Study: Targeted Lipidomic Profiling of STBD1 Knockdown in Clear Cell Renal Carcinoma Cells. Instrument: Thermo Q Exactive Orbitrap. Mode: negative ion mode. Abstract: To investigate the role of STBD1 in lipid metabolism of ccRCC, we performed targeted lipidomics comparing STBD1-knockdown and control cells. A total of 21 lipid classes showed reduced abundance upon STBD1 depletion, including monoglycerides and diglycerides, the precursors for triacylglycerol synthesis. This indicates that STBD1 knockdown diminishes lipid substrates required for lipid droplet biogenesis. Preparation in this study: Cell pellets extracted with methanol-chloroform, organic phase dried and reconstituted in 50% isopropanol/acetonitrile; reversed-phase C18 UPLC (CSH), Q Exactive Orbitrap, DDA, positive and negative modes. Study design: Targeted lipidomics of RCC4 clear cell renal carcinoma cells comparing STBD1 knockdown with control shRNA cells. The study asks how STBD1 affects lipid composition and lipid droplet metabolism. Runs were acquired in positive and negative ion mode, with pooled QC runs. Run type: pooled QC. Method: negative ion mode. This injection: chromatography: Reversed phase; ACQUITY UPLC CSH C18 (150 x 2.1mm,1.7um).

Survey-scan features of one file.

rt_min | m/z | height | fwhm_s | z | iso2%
12.56 | 704.6217 | 5.6e4 | 7 | 1 | -
12.56 | 960.5535 | 4.6e4 | 13 | 1 | -
12.56 | 699.5906 | 2.7e4 | 11 | - | -
12.56 | 802.6135 | 1.9e4 | 7 | - | -
12.56 | 882.5384 | 1.8e4 | 11 | - | -
12.56 | 1165.7666 | 1.7e4 | 24 | - | -
12.56 | 872.5664 | 1.5e4 | 28 | - | -
12.56 | 950.5253 | 1.5e4 | 7 | - | -
12.59 | 714.6260 | 1.8e5 | 7 | - | -
12.59 | 704.5965 | 1.3e5 | 8 | 1 | 36
12.59 | 1148.6988 | 4.3e4 | 7 | - | -
12.59 | 1185.6458 | 3.3e4 | 7 | - | -
12.59 | 814.5525 | 2.8e4 | 15 | - | -
12.59 | 1028.5414 | 2.0e4 | 13 | - | -
12.59 | 373.2237 | 1.5e4 | 28 | - | -
12.61 | 668.5763 | 1.4e5 | 8 | - | -
12.61 | 1144.6883 | 1.2e5 | 7 | 1 | 46
12.61 | 643.5335 | 1.0e5 | 7 | - | -
12.61 | 1290.6902 | 9.5e4 | 7 | 1 | -
12.61 | 1103.7157 | 7.0e4 | 7 | - | -
12.61 | 1212.6763 | 6.3e4 | 7 | 1 | 52
12.61 | 1170.6840 | 5.0e4 | 7 | - | -
12.61 | 1358.6790 | 4.4e4 | 7 | - | -
12.61 | 1102.7038 | 3.8e4 | 7 | - | -
12.61 | 1280.6626 | 3.3e4 | 7 | - | -
12.61 | 1238.6717 | 3.2e4 | 7 | - | -
12.61 | 1040.7224 | 2.6e4 | 7 | - | -
12.61 | 487.3224 | 2.5e4 | 49 | - | -
12.64 | 250.9816 | 2.2e4 | 28 | - | -
12.64 | 846.6213 | 2.2e4 | 13 | - | -
12.64 | 402.8854 | 2.2e4 | 49 | - | -
12.67 | 1172.7814 | 7.7e4 | 6 | 1 | 49
12.67 | 898.6552 | 3.8e4 | 13 | 1 | 44
12.67 | 708.6143 | 2.8e4 | 8 | - | -
12.67 | 753.5309 | 2.7e4 | 8 | - | -
12.67 | 1319.7892 | 2.4e4 | 6 | - | -
12.67 | 1191.7832 | 2.3e4 | 25 | 1 | -
12.67 | 378.1538 | 2.3e4 | 16 | - | -
12.67 | 237.1084 | 2.1e4 | 16 | - | -
12.67 | 299.9193 | 1.9e4 | 29 | - | -
12.67 | 208.0647 | 1.7e4 | 10 | - | -
12.67 | 576.8648 | 1.6e4 | 15 | - | -
12.67 | 489.2781 | 1.5e4 | 11 | - | -
12.67 | 309.1715 | 1.5e4 | 10 | - | -
12.70 | 473.2832 | 1.8e5 | 13 | 1 | -
12.70 | 631.5081 | 1.4e5 | 6 | - | -
12.70 | 684.5474 | 1.3e5 | 8 | - | -
12.70 | 1250.7973 | 1.1e5 | 6 | 1 | 29
12.70 | 265.1482 | 1.1e5 | 16 | 1 | -
12.70 | 239.9029 | 6.9e4 | 12 | - | -
12.70 | 239.9492 | 6.6e4 | 16 | - | -
12.70 | 361.1637 | 6.1e4 | 21 | 1 | -
12.70 | 371.9013 | 4.9e4 | 10 | - | -
12.70 | 439.8888 | 4.8e4 | 20 | - | -
12.70 | 732.5921 | 4.7e4 | 6 | 1 | -
12.70 | 421.2270 | 4.7e4 | 13 | - | -
12.70 | 362.9409 | 4.4e4 | 112 | - | -
12.70 | 695.4569 | 3.9e4 | 5 | - | -
12.70 | 773.4124 | 3.9e4 | 8 | - | -
12.70 | 633.5047 | 3.7e4 | 7 | - | -
12.70 | 254.9169 | 3.5e4 | 11 | - | -
12.70 | 396.8913 | 3.4e4 | 23 | - | -
12.70 | 757.4174 | 3.2e4 | 8 | - | -
12.70 | 767.4100 | 2.7e4 | 6 | - | -
12.70 | 771.4124 | 2.6e4 | 6 | - | -
12.70 | 241.9463 | 2.5e4 | 13 | - | -
12.70 | 521.9138 | 2.4e4 | 41 | - | -
12.70 | 247.9829 | 2.4e4 | 42 | - | -
12.70 | 755.4165 | 2.3e4 | 8 | - | -
12.70 | 375.8782 | 2.3e4 | 21 | - | -
12.70 | 741.4230 | 2.2e4 | 6 | - | -
12.70 | 285.9089 | 2.2e4 | 10 | - | -
12.70 | 786.8436 | 2.2e4 | 11 | - | -
12.70 | 1240.7698 | 2.1e4 | 6 | - | -
12.70 | 322.9142 | 2.0e4 | 49 | - | -
12.70 | 328.9040 | 1.8e4 | 18 | - | -
12.70 | 304.9145 | 1.8e4 | 47 | - | -
12.70 | 962.5671 | 1.8e4 | 10 | - | -
12.70 | 508.8769 | 1.7e4 | 12 | - | -
12.70 | 896.6290 | 1.7e4 | 10 | - | -
12.70 | 429.1512 | 1.6e4 | 18 | - | -
12.70 | 393.8941 | 1.6e4 | 8 | - | -
12.70 | 491.3597 | 1.5e4 | 16 | - | -
12.72 | 782.6086 | 1.2e5 | 18 | 1 | -
12.72 | 885.7079 | 7.8e4 | 11 | 1 | -
12.72 | 826.5949 | 7.3e4 | 13 | 1 | -
12.72 | 225.8971 | 3.7e4 | 21 | - | -
12.72 | 894.5810 | 3.2e4 | 15 | 1 | -
12.72 | 772.4135 | 2.5e4 | 6 | - | -
12.72 | 766.4017 | 2.4e4 | 8 | - | -
12.72 | 443.8659 | 2.2e4 | 46 | - | -
12.72 | 220.1467 | 2.1e4 | 15 | - | -
12.72 | 390.8917 | 2.0e4 | 18 | - | -
12.72 | 940.6270 | 2.0e4 | 11 | 1 | -
12.72 | 776.8152 | 1.9e4 | 11 | - | -
12.72 | 826.7675 | 1.9e4 | 15 | - | -
12.72 | 953.6947 | 1.9e4 | 8 | - | -
12.72 | 850.5962 | 1.8e4 | 13 | - | -
12.72 | 638.8257 | 1.6e4 | 15 | - | -
12.72 | 930.5974 | 1.6e4 | 13 | - | -
12.72 | 816.5725 | 1.5e4 | 11 | - | -
12.75 | 675.5157 | 6.7e4 | 10 | 1 | 31
12.75 | 728.6416 | 4.2e4 | 8 | - | -
12.75 | 231.8711 | 1.9e4 | 29 | - | -
12.78 | 872.6812 | 8.2e4 | 8 | - | -
12.78 | 862.6554 | 5.5e4 | 8 | 1 | -
12.78 | 702.5345 | 3.3e4 | 11 | - | -
12.78 | 275.8797 | 2.0e4 | 15 | - | -
12.81 | 995.6663 | 1.6e5 | 15 | 1 | 20
12.81 | 1063.6543 | 9.2e4 | 12 | 1 | 21
12.81 | 710.5635 | 4.9e4 | 7 | - | -
12.81 | 1121.6123 | 3.5e4 | 10 | 1 | -
12.81 | 918.6562 | 3.4e4 | 8 | 1 | -
12.81 | 1199.6288 | 3.1e4 | 15 | 1 | -
12.81 | 1053.6249 | 3.0e4 | 10 | 1 | 57
12.81 | 737.5762 | 3.0e4 | 8 | - | -
12.81 | 279.8568 | 2.2e4 | 21 | - | -
12.81 | 267.8483 | 1.9e4 | 7 | - | -
12.81 | 1125.6230 | 1.8e4 | 8 | - | -
12.81 | 1118.6510 | 1.6e4 | 8 | - | -
12.83 | 670.5921 | 1.4e5 | 7 | 1 | 32
12.83 | 870.7052 | 1.4e5 | 8 | 1 | -
12.83 | 1131.6410 | 4.8e4 | 12 | 1 | 24
12.83 | 985.6361 | 4.4e4 | 24 | - | -
12.83 | 1194.8103 | 4.4e4 | 7 | - | -
12.83 | 697.6109 | 4.2e4 | 7 | - | -
12.83 | 799.6701 | 4.0e4 | 15 | 1 | -
12.83 | 221.8423 | 3.7e4 | 15 | - | -
12.83 | 938.6900 | 2.9e4 | 10 | 1 | -
12.83 | 890.6698 | 2.8e4 | 39 | - | -
12.83 | 1267.6165 | 2.6e4 | 11 | 1 | -
12.83 | 987.6369 | 2.5e4 | 10 | 1 | -
12.83 | 229.9204 | 2.3e4 | 56 | - | -
12.83 | 1189.5987 | 2.0e4 | 8 | - | -
12.83 | 957.6610 | 1.9e4 | 12 | - | -
12.83 | 1057.6357 | 1.8e4 | 10 | - | -
12.83 | 647.4667 | 1.6e4 | 21 | - | -
12.83 | 257.8194 | 1.6e4 | 8 | - | -
12.86 | 888.6704 | 1.5e5 | 21 | - | -
12.86 | 823.7663 | 8.5e4 | 24 | 1 | 47
12.86 | 654.6053 | 7.0e4 | 7 | - | -
12.86 | 850.7846 | 5.1e4 | 21 | - | -
12.86 | 306.9379 | 1.9e4 | 8 | - | -
12.86 | 231.9175 | 1.7e4 | 54 | - | -
12.86 | 315.8337 | 1.6e4 | 10 | - | -
12.89 | 834.6601 | 2.0e5 | 7 | 1 | -
12.89 | 912.6773 | 8.1e4 | 7 | - | -
12.89 | 219.8452 | 5.7e4 | 15 | - | -
12.89 | 982.6743 | 5.4e4 | 13 | 1 | -
12.89 | 1046.7722 | 4.5e4 | 7 | - | -
12.89 | 502.1382 | 2.1e4 | 8 | - | -
12.89 | 207.8365 | 1.8e4 | 11 | - | -
12.94 | 1010.7285 | 1.3e5 | 6 | - | -
12.94 | 724.6474 | 1.1e5 | 8 | 1 | -
12.94 | 714.6181 | 7.6e4 | 7 | - | -
12.94 | 889.6739 | 7.5e4 | 26 | - | -
12.94 | 975.7558 | 4.3e4 | 6 | - | -
12.94 | 822.6448 | 3.5e4 | 8 | - | -
12.94 | 1057.7475 | 3.2e4 | 10 | - | -
12.94 | 207.0663 | 2.8e4 | 6 | - | -
12.97 | 771.6413 | 1.9e5 | 8 | - | -
12.97 | 950.6919 | 1.9e5 | 6 | 1 | -
12.97 | 676.6259 | 1.9e5 | 6 | - | -
12.97 | 781.5086 | 1.7e5 | 6 | - | -
12.97 | 731.6294 | 1.3e5 | 6 | - | -
12.97 | 791.5377 | 1.3e5 | 6 | - | -
12.97 | 1156.7322 | 1.1e5 | 6 | - | -
12.97 | 698.6314 | 9.7e4 | 11 | - | -
12.97 | 804.6055 | 7.2e4 | 6 | - | -
12.97 | 899.6968 | 6.6e4 | 13 | - | -
12.97 | 774.5282 | 5.5e4 | 5 | - | -
12.97 | 1084.7663 | 4.3e4 | 14 | - | -
12.97 | 201.0765 | 3.6e4 | 21 | - | -
12.99 | 894.6211 | 1.9e5 | 13 | 1 | -
12.99 | 582.8816 | 9.0e4 | 170 | - | -
12.99 | 1030.5952 | 6.4e4 | 11 | 1 | -
12.99 | 730.6480 | 5.6e4 | 14 | - | -
12.99 | 940.7988 | 5.2e4 | 6 | - | -
12.99 | 233.1029 | 4.2e4 | 10 | - | -
12.99 | 430.9273 | 3.2e4 | 86 | - | -
12.99 | 202.9394 | 2.9e4 | 65 | - | -
12.99 | 257.9390 | 2.8e4 | 18 | - | -
13.02 | 514.8939 | 1.6e5 | 42 | - | -
13.02 | 242.9434 | 1.5e5 | 13 | - | -
13.02 | 962.6081 | 1.1e5 | 14 | 1 | -
13.02 | 1091.5800 | 1.1e5 | 6 | - | -
13.02 | 650.6104 | 1.0e5 | 6 | - | -
13.02 | 1659.3539 | 1.0e5 | 6 | - | -
13.02 | 221.1544 | 8.4e4 | 11 | - | -
13.02 | 368.8898 | 7.0e4 | 21 | - | -
13.02 | 650.8692 | 5.6e4 | 118 | - | -
13.02 | 536.8846 | 5.3e4 | 14 | - | -
13.02 | 294.9535 | 5.2e4 | 11 | - | -
13.02 | 473.3063 | 5.2e4 | 17 | - | -
13.02 | 436.8773 | 4.9e4 | 16 | - | -
13.02 | 1008.6381 | 4.8e4 | 8 | - | -
13.02 | 338.1976 | 4.2e4 | 13 | - | -
13.02 | 594.8430 | 3.4e4 | 14 | - | -
13.02 | 670.5910 | 2.9e4 | 11 | - | -
13.02 | 387.2392 | 2.6e4 | 33 | - | -
13.05 | 955.6061 | 1.9e5 | 8 | 1 | -
13.05 | 1060.6499 | 1.6e5 | 8 | 1 | -
13.05 | 310.9311 | 1.4e5 | 11 | - | -
13.05 | 1669.3819 | 1.3e5 | 6 | - | -
13.05 | 236.1052 | 1.3e5 | 13 | - | -
13.05 | 1023.5933 | 1.2e5 | 6 | 1 | -
13.05 | 908.6546 | 9.9e4 | 6 | - | -
13.05 | 271.2281 | 8.8e4 | 314 | - | -
13.05 | 697.6144 | 8.6e4 | 5 | - | -
13.05 | 986.6450 | 8.5e4 | 13 | - | -
13.05 | 968.6712 | 7.1e4 | 6 | - | -
13.05 | 940.6509 | 6.4e4 | 6 | - | -
13.05 | 401.9256 | 5.5e4 | 16 | - | -
13.05 | 940.7013 | 5.2e4 | 23 | - | -
13.05 | 1050.6218 | 4.9e4 | 6 | - | -
13.05 | 381.2802 | 4.9e4 | 8 | - | -
13.05 | 285.2073 | 4.2e4 | 37 | - | -
13.05 | 907.7022 | 3.3e4 | 9 | - | -
13.05 | 241.1082 | 3.2e4 | 16 | - | -
13.05 | 205.9880 | 3.1e4 | 16 | - | -
13.05 | 201.1493 | 2.4e4 | 37 | - | -
13.07 | 868.6057 | 1.9e5 | 11 | 1 | -
13.07 | 941.6639 | 1.4e5 | 9 | - | -
13.07 | 696.6146 | 1.2e5 | 6 | - | -
13.07 | 682.6358 | 9.5e4 | 9 | - | -
13.07 | 945.5762 | 7.5e4 | 8 | - | -
13.07 | 1004.5799 | 6.8e4 | 11 | - | -
13.07 | 203.0599 | 6.1e4 | 19 | - | -
13.07 | 876.6493 | 5.1e4 | 11 | - | -
13.07 | 474.2866 | 4.9e4 | 16 | - | -
13.07 | 572.8531 | 4.7e4 | 156 | - | -
13.07 | 504.8652 | 4.6e4 | 157 | - | -
13.07 | 468.8969 | 4.6e4 | 13 | - | -
13.07 | 469.9137 | 4.2e4 | 110 | - | -
13.07 | 311.2232 | 4.0e4 | 35 | - | -
13.07 | 341.2699 | 3.7e4 | 16 | - | -
13.07 | 499.3649 | 3.5e4 | 5 | - | -
13.07 | 570.8378 | 2.9e4 | 74 | - | -
13.07 | 400.9096 | 2.5e4 | 17 | - | -
13.10 | 718.6122 | 1.8e5 | 6 | 1 | -
13.10 | 708.6080 | 1.3e5 | 8 | - | -
13.10 | 1032.7573 | 1.0e5 | 10 | 1 | -
13.10 | 936.5934 | 8.4e4 | 10 | - | -
13.10 | 735.6271 | 6.7e4 | 8 | - | -
13.10 | 833.6147 | 4.2e4 | 8 | - | -
13.10 | 667.5141 | 4.0e4 | 193 | - | -
13.13 | 850.6322 | 1.5e5 | 6 | 1 | 29
13.13 | 858.5790 | 3.3e4 | 7 | - | -
13.13 | 474.3101 | 2.0e4 | 41 | - | -
13.15 | 760.6079 | 1.3e5 | 7 | - | -
13.15 | 781.5084 | 5.8e4 | 7 | - | -
13.15 | 730.5457 | 3.9e4 | 7 | - | -
13.18 | 315.8339 | 2.4e4 | 31 | - | -
13.18 | 207.8366 | 1.6e4 | 11 | - | -
13.21 | 930.6998 | 3.5e4 | 18 | - | -
13.21 | 997.6838 | 3.5e4 | 18 | - | -
13.21 | 265.8511 | 2.1e4 | 11 | - | -
13.21 | 1133.6572 | 1.5e4 | 7 | - | -
13.24 | 823.7669 | 1.1e5 | 56 | - | -
13.24 | 850.7851 | 6.6e4 | 41 | - | -
13.24 | 1065.6699 | 1.9e4 | 18 | - | -
13.24 | 867.7160 | 1.7e4 | 48 | - | -
13.24 | 325.8627 | 1.7e4 | 13 | - | -
13.24 | 222.8781 | 1.6e4 | 53 | - | -
13.32 | 874.6912 | 1.6e5 | 7 | - | -
13.32 | 1208.8260 | 8.0e4 | 7 | 1 | -
13.32 | 952.7072 | 7.1e4 | 8 | 1 | -
13.32 | 901.7114 | 3.4e4 | 7 | - | -
13.32 | 443.8661 | 2.2e4 | 15 | - | -
13.32 | 776.8158 | 1.9e4 | 48 | - | -
13.32 | 532.8669 | 1.7e4 | 36 | - | -
13.34 | 666.5106 | 9.3e4 | 239 | - | -
13.34 | 648.6300 | 8.0e4 | 10 | - | -
13.34 | 947.7723 | 5.3e4 | 59 | - | -
13.34 | 733.6454 | 5.1e4 | 10 | - | -
13.34 | 782.8323 | 3.4e4 | 145 | - | -
13.34 | 998.6897 | 3.2e4 | 16 | - | -
13.34 | 776.5437 | 3.1e4 | 7 | - | -
13.34 | 1167.7827 | 3.0e4 | 16 | 1 | -
13.34 | 835.8020 | 2.2e4 | 51 | - | -
13.34 | 716.8424 | 2.1e4 | 51 | - | -
13.34 | 854.8308 | 2.0e4 | 41 | - | -
13.34 | 576.8652 | 2.0e4 | 28 | - | -
13.34 | 270.2159 | 1.9e4 | 53 | - | -
13.34 | 464.8790 | 1.8e4 | 16 | - | -
13.34 | 511.8535 | 1.7e4 | 49 | - | -
13.34 | 774.8012 | 1.6e4 | 46 | - | -
13.34 | 454.9280 | 1.6e4 | 28 | - | -
13.34 | 271.1555 | 1.6e4 | 21 | - | -
13.37 | 870.7048 | 1.8e5 | 6 | 1 | -
13.37 | 656.8861 | 9.2e4 | 146 | - | -
13.37 | 434.8628 | 3.1e4 | 48 | - | -
13.37 | 589.9020 | 2.8e4 | 23 | - | -
13.37 | 605.8893 | 2.1e4 | 53 | - | -
13.37 | 873.7111 | 2.0e4 | 11 | - | -
13.37 | 1365.9766 | 1.9e4 | 51 | - | -
13.37 | 1009.7488 | 1.8e4 | 15 | - | -
13.37 | 471.3334 | 1.7e4 | 49 | - | -
13.37 | 440.8902 | 1.6e4 | 41 | - | -
13.40 | 812.6989 | 1.8e5 | 8 | 1 | 12
13.40 | 894.6236 | 1.7e5 | 10 | 1 | 22
13.40 | 892.6259 | 1.3e5 | 6 | 1 | -
13.40 | 736.6084 | 1.3e5 | 6 | 1 | -
13.40 | 702.5411 | 1.3e5 | 6 | 1 | 99
13.40 | 984.6497 | 9.1e4 | 6 | 1 | 41
13.40 | 1062.6657 | 5.4e4 | 6 | 1 | -
13.40 | 957.6227 | 4.6e4 | 6 | - | -
13.40 | 512.8789 | 4.5e4 | 180 | - | -
13.40 | 947.5916 | 4.5e4 | 6 | - | -
13.40 | 988.6611 | 4.4e4 | 10 | - | -
13.40 | 943.6790 | 4.1e4 | 8 | - | -
13.40 | 1025.6089 | 3.9e4 | 6 | - | -
13.40 | 502.8504 | 3.8e4 | 46 | - | -
13.40 | 908.6345 | 3.5e4 | 6 | - | -
13.40 | 897.7169 | 3.1e4 | 8 | - | -
13.40 | 366.8751 | 3.0e4 | 13 | - | -
13.40 | 906.6299 | 2.7e4 | 13 | - | -
13.40 | 937.5642 | 2.6e4 | 6 | - | -
13.40 | 458.8676 | 2.1e4 | 15 | - | -
13.40 | 438.8744 | 1.9e4 | 18 | - | -
13.40 | 579.8730 | 1.8e4 | 23 | - | -
13.40 | 299.9195 | 1.7e4 | 48 | - | -
13.40 | 249.9641 | 1.6e4 | 41 | - | -
13.40 | 818.6288 | 1.6e4 | 33 | - | -
13.40 | 844.8027 | 1.5e4 | 46 | - | -
13.43 | 720.6532 | 3.8e4 | 8 | - | -
13.43 | 785.6632 | 3.7e4 | 6 | - | -
13.43 | 704.8158 | 2.9e4 | 53 | - | -
13.43 | 882.6526 | 2.8e4 | 5 | - | -
13.43 | 304.9146 | 2.0e4 | 25 | - | -
13.43 | 370.8870 | 1.9e4 | 38 | - | -
13.43 | 1035.7665 | 1.7e4 | 15 | - | -
13.43 | 227.1651 | 1.6e4 | 53 | - | -
13.43 | 230.8998 | 1.6e4 | 43 | - | -
13.43 | 200.9398 | 1.6e4 | 24 | - | -
13.43 | 696.7846 | 1.5e4 | 40 | - | -
13.43 | 332.9226 | 1.5e4 | 46 | - | -
13.43 | 628.7971 | 1.5e4 | 48 | - | -
13.45 | 738.6634 | 1.9e5 | 8 | 1 | 15
13.45 | 728.6341 | 1.7e5 | 8 | - | -
13.45 | 723.6271 | 1.5e5 | 8 | 1 | -
13.45 | 729.6375 | 1.4e5 | 8 | 1 | 23
13.45 | 768.6732 | 1.3e5 | 8 | 1 | -
13.45 | 758.6443 | 1.2e5 | 8 | 1 | 48
13.45 | 852.6447 | 6.5e4 | 11 | 1 | -
13.45 | 755.6526 | 6.5e4 | 10 | - | -
13.45 | 740.5577 | 5.4e4 | 6 | - | -
13.45 | 948.7754 | 3.4e4 | 39 | 1 | -
13.48 | 702.6188 | 1.7e5 | 8 | 1 | 37
13.48 | 820.6140 | 9.4e4 | 6 | 1 | -
13.48 | 742.5560 | 5.0e4 | 6 | - | -
13.48 | 243.9531 | 3.5e4 | 39 | - | -
13.48 | 748.5681 | 2.4e4 | 6 | - | -
13.48 | 780.6355 | 1.9e4 | 6 | - | -
13.48 | 662.8313 | 1.8e4 | 43 | - | -
13.51 | 840.6501 | 3.4e4 | 7 | 1 | -
13.53 | 714.5417 | 1.4e5 | 8 | 1 | 100
13.53 | 938.6927 | 1.0e5 | 7 | 1 | -
13.53 | 887.6950 | 6.4e4 | 7 | - | -
13.53 | 748.6077 | 5.3e4 | 7 | - | -
13.53 | 980.7787 | 2.9e4 | 8 | 1 | -
13.53 | 984.6838 | 2.4e4 | 7 | - | -
13.53 | 257.8194 | 2.2e4 | 53 | - | -
13.56 | 664.6263 | 2.9e4 | 8 | - | -
13.56 | 558.8121 | 1.5e4 | 51 | - | -
13.59 | 700.6028 | 1.8e5 | 7 | 1 | -
13.59 | 710.6315 | 1.5e5 | 8 | - | -
13.59 | 1046.7741 | 1.3e5 | 8 | 1 | 22
13.59 | 784.6243 | 1.1e5 | 12 | 1 | -
13.59 | 814.6348 | 8.6e4 | 10 | 1 | -
13.59 | 727.6221 | 4.9e4 | 7 | - | -
13.59 | 859.6916 | 3.0e4 | 22 | - | -
13.59 | 852.6110 | 2.9e4 | 8 | 1 | -
13.59 | 824.6101 | 2.6e4 | 7 | - | -
13.59 | 810.6437 | 2.6e4 | 10 | 1 | -
13.59 | 744.5542 | 2.2e4 | 10 | - | -
13.59 | 882.6217 | 2.0e4 | 8 | - | -
13.59 | 1038.7435 | 2.0e4 | 7 | - | -
13.62 | 732.6294 | 9.2e4 | 8 | 1 | -
13.62 | 742.6583 | 8.2e4 | 8 | 1 | -
13.62 | 920.5995 | 1.6e4 | 7 | - | -
13.67 | 825.7663 | 4.4e4 | 53 | - | -
13.67 | 217.8655 | 1.8e4 | 31 | - | -
13.70 | 659.5401 | 9.0e4 | 7 | - | -
13.70 | 221.1547 | 6.9e4 | 10 | - | -
13.70 | 801.4439 | 5.6e4 | 7 | - | -
13.70 | 671.5653 | 5.1e4 | 7 | - | -
13.70 | 799.4449 | 4.8e4 | 5 | 1 | -
13.70 | 248.9867 | 4.0e4 | 53 | - | -
13.70 | 248.9840 | 3.7e4 | 53 | - | -
13.70 | 795.4413 | 3.5e4 | 7 | - | -
13.70 | 797.4386 | 2.6e4 | 7 | - | -
13.70 | 491.3602 | 2.5e4 | 8 | - | -
13.70 | 489.2783 | 2.2e4 | 7 | - | -
13.70 | 378.1540 | 2.1e4 | 13 | - | -
13.70 | 344.1359 | 1.9e4 | 13 | - | -
13.70 | 220.1467 | 1.9e4 | 12 | - | -
13.70 | 248.9655 | 1.7e4 | 27 | - | -
13.70 | 288.8591 | 1.7e4 | 33 | - | -
13.70 | 429.1513 | 1.6e4 | 26 | - | -
